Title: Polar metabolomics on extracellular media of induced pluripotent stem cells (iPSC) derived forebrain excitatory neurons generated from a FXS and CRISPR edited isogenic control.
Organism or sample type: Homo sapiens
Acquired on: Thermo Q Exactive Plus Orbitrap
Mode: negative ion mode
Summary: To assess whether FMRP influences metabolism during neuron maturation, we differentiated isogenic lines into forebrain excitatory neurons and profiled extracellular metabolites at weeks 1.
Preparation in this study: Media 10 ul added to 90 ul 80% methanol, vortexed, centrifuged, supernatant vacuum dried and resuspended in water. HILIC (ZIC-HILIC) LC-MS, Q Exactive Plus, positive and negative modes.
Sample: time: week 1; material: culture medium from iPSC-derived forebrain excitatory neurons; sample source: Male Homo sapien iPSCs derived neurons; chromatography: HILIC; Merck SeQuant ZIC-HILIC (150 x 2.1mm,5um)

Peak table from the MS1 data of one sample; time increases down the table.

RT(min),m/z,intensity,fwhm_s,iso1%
7.72,172.957,2.7e5,17,-
7.72,284.049,2.4e5,12,-
7.72,377.086,2.4e5,23,-
7.72,158.081,1.7e5,35,-
7.72,363.023,1.5e5,10,11
7.72,268.801,1.4e5,13,-
7.72,338.050,1.3e5,7,18
7.72,234.921,1.1e5,13,-
7.72,218.067,1.0e5,25,-
7.72,98.060,7.5e4,13,-
7.72,316.081,7.4e4,7,-
7.72,270.798,7.2e4,14,-
7.72,214.048,6.6e4,14,-
7.72,245.043,6.6e4,17,-
7.72,346.879,5.8e4,10,18
7.72,154.880,4.4e4,9,-
7.72,112.998,3.9e4,9,-
7.72,199.954,3.7e4,7,-
7.72,293.891,3.7e4,12,-
7.72,322.740,3.6e4,4,-
7.72,441.000,3.3e4,9,-
7.72,362.027,4.8e4,12,-
7.72,374.027,3.7e4,7,-
7.74,162.838,2.4e5,23,-
7.74,116.034,2.0e5,16,-
7.74,129.018,1.9e5,16,-
7.74,134.864,1.8e5,30,-
7.74,211.973,1.1e5,7,-
7.74,213.971,9.2e4,7,-
7.74,192.066,8.9e4,52,-
7.74,144.066,8.9e4,124,-
7.74,163.039,8.3e4,25,-
7.74,206.072,7.5e4,12,-
7.74,206.103,7.0e4,10,-
7.74,174.828,5.4e4,29,-
7.74,191.019,5.3e4,12,-
7.74,281.151,5.0e4,42,-
7.74,74.961,4.4e4,7,-
7.74,135.050,3.3e4,9,-
7.77,170.832,2.8e5,30,-
7.77,152.871,2.6e5,22,-
7.77,160.841,2.5e5,23,-
7.77,172.829,1.5e5,29,-
7.77,117.018,1.3e5,17,-
7.77,260.998,8.2e4,4,-
7.77,102.018,7.9e4,17,-
7.77,262.996,7.0e4,7,-
7.77,135.894,6.0e4,29,-
7.77,171.831,5.5e4,23,-
7.77,345.080,6.3e4,10,-
7.79,136.891,1.6e5,30,-
7.79,319.007,5.7e4,10,13
7.79,88.003,5.6e4,14,-
7.79,156.066,5.4e4,30,-
7.79,151.039,5.2e4,9,-
7.79,84.044,4.5e4,10,-
7.79,227.951,3.8e4,9,-
7.79,201.802,3.5e4,6,-
7.80,338.063,2.3e5,9,14
7.82,246.922,1.7e5,12,-
7.82,172.035,8.9e4,14,-
7.82,371.137,7.3e4,7,10
7.82,396.021,6.8e4,8,10
7.82,175.996,6.1e4,10,-
7.82,130.929,5.7e4,32,-
7.82,103.039,4.1e4,10,-
7.82,355.012,3.3e4,7,-
7.84,172.051,7.1e4,6,-
7.84,212.058,4.2e4,6,-
7.84,94.971,4.0e4,7,-
7.84,84.019,3.3e4,6,-
7.86,369.121,2.1e5,12,16
7.86,295.056,8.5e4,8,13
7.86,368.125,6.2e4,10,-
7.86,176.057,5.6e4,7,-
7.86,170.046,4.8e4,6,-
7.86,251.918,4.3e4,9,-
7.86,201.089,4.1e4,6,-
7.86,178.073,3.6e4,7,-
7.89,178.006,1.9e5,10,-
7.89,248.919,1.3e5,10,-
7.89,293.011,7.0e4,9,-
7.89,143.070,5.5e4,33,-
7.89,253.915,4.8e4,9,-
7.89,119.946,4.2e4,6,-
7.89,211.097,4.1e4,10,-
7.89,311.033,3.8e4,9,-
7.89,436.096,3.4e4,10,17
7.89,329.006,3.8e4,10,-
7.91,317.050,7.5e4,7,-
7.91,308.116,6.8e4,12,-
7.91,103.998,6.5e4,45,-
7.91,297.053,4.0e4,9,-
7.92,331.002,3.6e4,9,-
7.94,146.035,2.6e5,23,-
7.94,117.019,2.1e5,6,-
7.94,138.066,1.9e5,22,-
7.94,94.003,1.8e5,16,-
7.94,164.046,1.8e5,17,-
7.94,135.029,1.7e5,6,-
7.94,150.030,1.6e5,17,-
7.94,152.046,1.6e5,26,-
7.94,139.050,1.6e5,19,-
7.94,159.030,1.4e5,16,-
7.94,138.030,1.2e5,26,-
7.94,140.046,1.1e5,19,-
7.94,158.035,1.1e5,23,-
7.94,135.019,1.0e5,19,-
7.94,148.062,1.0e5,10,-
7.94,229.084,9.9e4,6,-
7.94,224.094,9.9e4,6,-
7.94,190.062,8.5e4,16,-
7.94,421.145,8.3e4,7,14
7.94,79.029,8.1e4,13,-
7.94,180.077,7.9e4,46,-
7.94,147.055,7.9e4,11,-
7.94,223.073,7.6e4,6,-
7.94,174.008,7.5e4,16,-
7.94,246.100,7.2e4,9,-
7.94,215.093,6.8e4,24,-
7.94,115.014,6.6e4,11,-
7.94,222.078,5.5e4,13,-
7.94,153.030,5.3e4,17,-
7.94,126.019,5.2e4,10,-
7.94,210.945,4.5e4,10,-
7.94,234.100,4.3e4,11,-
7.94,400.119,4.0e4,11,-
7.94,235.083,3.7e4,4,-
7.94,271.132,3.3e4,4,-
7.94,236.094,3.2e4,4,-
7.96,149.046,3.0e5,16,-
7.96,177.077,2.8e5,24,-
7.96,160.051,2.7e5,23,-
7.96,146.071,2.7e5,23,-
7.96,202.073,2.7e5,23,-
7.96,173.046,2.6e5,16,-
7.96,210.078,2.4e5,22,-
7.96,173.083,2.3e5,19,-
7.96,116.024,2.2e5,16,-
7.96,119.024,2.2e5,17,-
7.96,201.078,2.2e5,17,-
7.96,190.073,2.1e5,23,-
7.96,378.137,2.0e5,10,-
7.96,158.046,2.0e5,11,-
7.96,188.057,1.6e5,22,-
7.96,123.019,1.5e5,17,-
7.96,89.013,1.4e5,16,-
7.96,174.067,1.4e5,23,-
7.96,96.055,1.3e5,11,-
7.96,134.071,1.3e5,23,-
7.96,120.019,1.2e5,16,-
7.96,178.061,1.2e5,16,-
7.96,142.040,1.2e5,17,-
7.96,200.057,1.2e5,20,-
7.96,205.072,1.2e5,17,-
7.96,155.035,1.1e5,11,-
7.96,259.079,1.1e5,13,-
7.96,199.073,1.1e5,22,-
7.96,193.072,1.1e5,23,-
7.96,164.082,1.0e5,23,-
7.96,199.062,1.0e5,11,-
7.96,135.067,9.9e4,17,-
7.96,182.046,9.6e4,22,-
7.96,275.057,9.3e4,14,-
7.96,176.082,9.2e4,17,-
7.96,165.077,8.6e4,20,-
7.96,193.065,8.4e4,13,-
7.96,117.045,8.2e4,14,-
7.96,185.046,7.8e4,17,-
7.96,172.051,7.4e4,16,-
7.96,170.046,7.2e4,13,-
7.96,149.035,7.1e4,19,-
7.96,115.029,6.8e4,16,-
7.96,123.030,6.5e4,6,-
7.96,94.040,6.1e4,6,-
7.96,219.088,6.1e4,22,-
7.96,330.004,6.0e4,10,-
7.96,207.088,5.2e4,23,-
7.96,414.083,5.0e4,9,12
7.96,416.097,4.1e4,14,-
7.96,255.100,1.1e5,6,5
7.96,541.174,4.4e4,10,-
7.98,156.056,1.7e5,23,-
7.98,203.093,1.6e5,17,-
7.98,228.089,1.5e5,16,-
7.98,119.060,1.4e5,23,-
7.98,412.088,1.2e5,9,-
7.98,158.043,1.2e5,17,-
7.98,243.100,1.1e5,6,-
7.98,242.104,1.0e5,21,-
7.98,245.095,7.7e4,9,-
7.98,519.178,7.5e4,10,29
7.98,158.030,6.7e4,19,-
7.98,244.084,6.5e4,16,-
7.98,227.069,6.2e4,5,-
7.98,108.032,6.1e4,17,-
7.98,535.156,6.0e4,10,21
7.98,553.129,5.2e4,10,24
7.98,254.105,5.2e4,6,-
7.98,195.067,5.1e4,7,-
